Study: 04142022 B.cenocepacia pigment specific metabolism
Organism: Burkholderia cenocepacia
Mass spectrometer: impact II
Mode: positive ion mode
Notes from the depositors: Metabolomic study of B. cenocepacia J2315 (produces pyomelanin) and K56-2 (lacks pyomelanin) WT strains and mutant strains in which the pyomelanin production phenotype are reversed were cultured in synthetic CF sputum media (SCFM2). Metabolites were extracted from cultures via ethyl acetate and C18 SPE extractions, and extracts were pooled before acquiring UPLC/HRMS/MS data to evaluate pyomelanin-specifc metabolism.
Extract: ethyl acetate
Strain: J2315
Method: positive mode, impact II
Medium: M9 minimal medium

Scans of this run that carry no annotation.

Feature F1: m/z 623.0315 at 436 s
strong (>30%): 477.9905 540.0070 623.0315
medium (5-30%): 125.9908 289.9439 331.9545 351.9606 393.9705 413.9780 415.9744 455.9884 475.9940 558.0209

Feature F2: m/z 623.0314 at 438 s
strong (>30%): 331.9538 393.9703 455.9887 475.9932 477.9899 540.0056 623.0317
medium (5-30%): 269.9378 289.9452 351.9612 413.9757 415.9732 558.0157

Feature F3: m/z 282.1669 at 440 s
strong (>30%): 282.1681
medium (5-30%): 281.0987

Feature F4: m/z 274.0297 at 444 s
strong (>30%): 144.0446
medium (5-30%): 112.9825 116.0488 130.9929 145.0473 274.0300

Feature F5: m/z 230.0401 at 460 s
strong (>30%): 144.0444
medium (5-30%): 87.0030 116.0492 145.0475 230.0399
weak (<5%): 127.1115

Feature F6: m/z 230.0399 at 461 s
strong (>30%): 144.0443
medium (5-30%): 87.0030 116.0496 145.0473 230.0407

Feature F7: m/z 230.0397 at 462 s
strong (>30%): 144.0444
medium (5-30%): 87.0030 116.0493 145.0478 230.0398

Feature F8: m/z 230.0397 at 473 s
strong (>30%): 144.0442
medium (5-30%): 87.0028 116.0493 145.0471 230.0399

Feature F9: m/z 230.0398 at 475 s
strong (>30%): 144.0441
medium (5-30%): 87.0028 116.0493 145.0473 230.0399

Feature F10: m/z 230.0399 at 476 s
strong (>30%): 144.0444
medium (5-30%): 87.0030 116.0494 145.0471 230.0401

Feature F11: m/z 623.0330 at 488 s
strong (>30%): 367.1360 393.9708 477.9888 540.0084 623.0307
medium (5-30%): 125.9913 331.9550 413.9802 455.9874 475.9960 558.0162

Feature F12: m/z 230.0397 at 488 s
strong (>30%): 144.0442
medium (5-30%): 87.0028 116.0493 145.0473 230.0401

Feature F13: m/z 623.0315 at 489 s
strong (>30%): 475.9958 477.9890 540.0068 623.0314
medium (5-30%): 125.9910 331.9537 351.9627 367.1361 393.9710 413.9778 415.9709 455.9869 558.0126

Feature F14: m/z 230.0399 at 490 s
strong (>30%): 144.0444
medium (5-30%): 87.0028 116.0494 145.0478 230.0404
weak (<5%): 112.9821

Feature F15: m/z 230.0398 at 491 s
strong (>30%): 144.0444
medium (5-30%): 87.0030 116.0495 145.0476 230.0403

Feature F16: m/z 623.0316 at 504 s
strong (>30%): 393.9719 475.9955 477.9888 540.0054 623.0319
medium (5-30%): 331.9540 351.9615 413.9772 415.9728 455.9863 558.0162

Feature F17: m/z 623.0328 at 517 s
strong (>30%): 393.9697 475.9939 477.9894 540.0081 623.0314
medium (5-30%): 269.9370 289.9427 331.9536 351.9581 353.9548 413.9778 455.9879 558.0181

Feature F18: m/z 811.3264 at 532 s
strong (>30%): 409.1619 425.1509
medium (5-30%): 410.1646 426.1578
weak (<5%): 411.1685

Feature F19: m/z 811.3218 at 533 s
strong (>30%): 409.1621 425.1405
medium (5-30%): 410.1663 426.1425
weak (<5%): 427.1374

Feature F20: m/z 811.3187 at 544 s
strong (>30%): 409.1619 425.1375
medium (5-30%): 410.1662 426.1414
weak (<5%): 411.1694 427.1358

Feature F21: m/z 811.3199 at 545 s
strong (>30%): 409.1621 425.1411
medium (5-30%): 410.1657 426.1422

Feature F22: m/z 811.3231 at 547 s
strong (>30%): 409.1622 425.1505
medium (5-30%): 410.1661 426.1497

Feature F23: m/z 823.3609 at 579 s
strong (>30%): 437.1934
medium (5-30%): 409.1617 438.1971
weak (<5%): 439.1994

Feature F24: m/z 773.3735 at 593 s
strong (>30%): 331.1305 387.1929
medium (5-30%): 119.0489 175.0153 231.0786 267.1233 275.0687 332.1342 388.1963
weak (<5%): 773.3780

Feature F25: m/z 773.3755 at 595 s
strong (>30%): 331.1304 387.1924
medium (5-30%): 119.0485 175.0152 231.0783 267.1223 275.0670 332.1339 388.1960
weak (<5%): 773.3769

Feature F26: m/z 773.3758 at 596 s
strong (>30%): 331.1304 387.1927
medium (5-30%): 119.0492 175.0154 231.0780 267.1231 275.0678 332.1344 388.1961
weak (<5%): 773.3753

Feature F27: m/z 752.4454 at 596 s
strong (>30%): 366.2611
medium (5-30%): 366.2256 367.2637 368.2681 409.1742

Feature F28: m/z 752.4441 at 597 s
strong (>30%): 366.2609
medium (5-30%): 366.2258 367.2641 368.2674 409.1739
weak (<5%): 367.2295

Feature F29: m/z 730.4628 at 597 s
strong (>30%): 90.0548 344.2791
medium (5-30%): 308.2597 326.2695 331.1313 345.2816 346.2862 387.1931
weak (<5%): 91.0558 175.0145 327.2727 332.1336 388.1972

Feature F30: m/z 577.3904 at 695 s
strong (>30%): 577.3925
medium (5-30%): 269.2088
weak (<5%): 270.2121

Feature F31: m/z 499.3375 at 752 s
strong (>30%): 356.3144 357.3183 358.3207
medium (5-30%): 83.0846 97.0928 98.9837 155.0092 216.0628 325.3178 326.3232 327.3244 355.3110 359.3238 479.3188 480.3274 481.3278 497.3318 499.3376

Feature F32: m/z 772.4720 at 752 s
strong (>30%): 353.3046 494.3232 495.3261
medium (5-30%): 322.3121 354.3083 355.3108 496.3304 497.3327
weak (<5%): 155.0096 173.0204 216.0625 279.2682 476.3133

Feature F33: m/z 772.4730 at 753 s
strong (>30%): 353.3047 494.3232 495.3260
medium (5-30%): 216.0644 322.3103 354.3084 355.3116 476.3133 496.3291 497.3331
weak (<5%): 155.0105 198.0517 279.2674

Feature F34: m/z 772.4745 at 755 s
strong (>30%): 353.3052 494.3240 495.3251
medium (5-30%): 155.0109 216.0624 322.3103 354.3083 355.3108 476.3116 496.3295
weak (<5%): 198.0519 356.3155

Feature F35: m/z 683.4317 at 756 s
strong (>30%): 683.4329
medium (5-30%): 70.0642 115.0859 116.0694 405.7136 681.5803

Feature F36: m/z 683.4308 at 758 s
strong (>30%): 683.4336
medium (5-30%): 115.0859 681.5759
weak (<5%): 116.0701

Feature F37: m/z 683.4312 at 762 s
strong (>30%): 683.4336
medium (5-30%): 115.0864 681.5759
weak (<5%): 70.0645

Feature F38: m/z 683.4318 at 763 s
strong (>30%): 683.4322
medium (5-30%): 115.0865 681.5775
weak (<5%): 116.0696

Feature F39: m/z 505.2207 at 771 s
strong (>30%): 105.0694
medium (5-30%): 106.0732 119.0480 353.3049
weak (<5%): 79.0537 490.3279 505.2205

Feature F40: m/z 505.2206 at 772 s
strong (>30%): 105.0693
medium (5-30%): 106.0730 119.0488 353.3045
weak (<5%): 265.1075 490.3299 505.2208

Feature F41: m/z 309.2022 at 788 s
strong (>30%): 309.2031
weak (<5%): 221.1504

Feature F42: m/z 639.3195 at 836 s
strong (>30%): 353.1882 639.3204
medium (5-30%): 147.0201 175.0155 223.0514 231.0766 241.0616 279.1146 297.1255 323.1770 354.1920 371.1989 583.2582
weak (<5%): 335.1776

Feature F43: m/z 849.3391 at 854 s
strong (>30%): 849.3413
medium (5-30%): 155.0693 507.2713 846.8361 847.3353
weak (<5%): 69.0324 367.1371 385.1476 453.1707

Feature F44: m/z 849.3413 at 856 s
strong (>30%): 849.3419
medium (5-30%): 155.0696 507.2715 846.8397
weak (<5%): 69.0326 281.0978 367.1366

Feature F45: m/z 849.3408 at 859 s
strong (>30%): 849.3417
medium (5-30%): 155.0707
weak (<5%): 69.0330

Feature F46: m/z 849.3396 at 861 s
strong (>30%): 849.3416
medium (5-30%): 155.0698 367.1344
weak (<5%): 69.0330

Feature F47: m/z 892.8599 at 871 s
strong (>30%): 892.8608
medium (5-30%): 69.0329 155.0696 889.8572 890.3611 890.8722
weak (<5%): 173.0794 367.1374 385.1469 453.1745 539.2089

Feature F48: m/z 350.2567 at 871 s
strong (>30%): 131.0011 350.2567
medium (5-30%): 95.0849 112.0273 231.1426 295.1941 313.2724 335.2936

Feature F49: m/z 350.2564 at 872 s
strong (>30%): 131.0011 295.1951 350.2575
medium (5-30%): 95.0855 112.0278 239.2366 313.2063 313.2743 335.2955

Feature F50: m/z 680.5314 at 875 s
strong (>30%): 353.2660
medium (5-30%): 350.2579 350.7600 354.2699 515.3944 515.8969
weak (<5%): 115.0867 231.1423

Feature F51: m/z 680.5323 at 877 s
strong (>30%): 353.2659
medium (5-30%): 115.0863 350.2579 350.7586 354.2694 515.3955
weak (<5%): 231.1436 515.8975

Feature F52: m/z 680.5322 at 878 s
strong (>30%): 353.2660
medium (5-30%): 115.0861 350.2576 350.7597 354.2694 515.3947 515.8957

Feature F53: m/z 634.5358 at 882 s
strong (>30%): 304.2610 353.2661
medium (5-30%): 305.2645 354.2685

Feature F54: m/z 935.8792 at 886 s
strong (>30%): 935.8799
medium (5-30%): 155.0694 932.8865
weak (<5%): 69.0331 173.0801 453.1753 471.1818 933.3862 933.8924

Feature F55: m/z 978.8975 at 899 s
strong (>30%): 978.8967
medium (5-30%): 155.0701 976.4007
weak (<5%): 69.0335 976.9076

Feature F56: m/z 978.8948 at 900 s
strong (>30%): 978.8980
medium (5-30%): 155.0700

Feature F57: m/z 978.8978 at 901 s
strong (>30%): 978.8987
medium (5-30%): 155.0704
weak (<5%): 975.9037

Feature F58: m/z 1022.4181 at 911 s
strong (>30%): 1022.4172
medium (5-30%): 155.0696
weak (<5%): 69.0334

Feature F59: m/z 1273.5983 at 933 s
strong (>30%): 637.3060 638.3090 1273.6010
medium (5-30%): 581.2429 639.3121
weak (<5%): 582.2465

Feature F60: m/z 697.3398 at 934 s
strong (>30%): 393.0867 581.2432 637.3043 638.3071
medium (5-30%): 147.1173 239.0464 337.0238 394.0910 525.1798 526.1851 582.2454 639.3087 659.2861
weak (<5%): 295.1102 469.1188
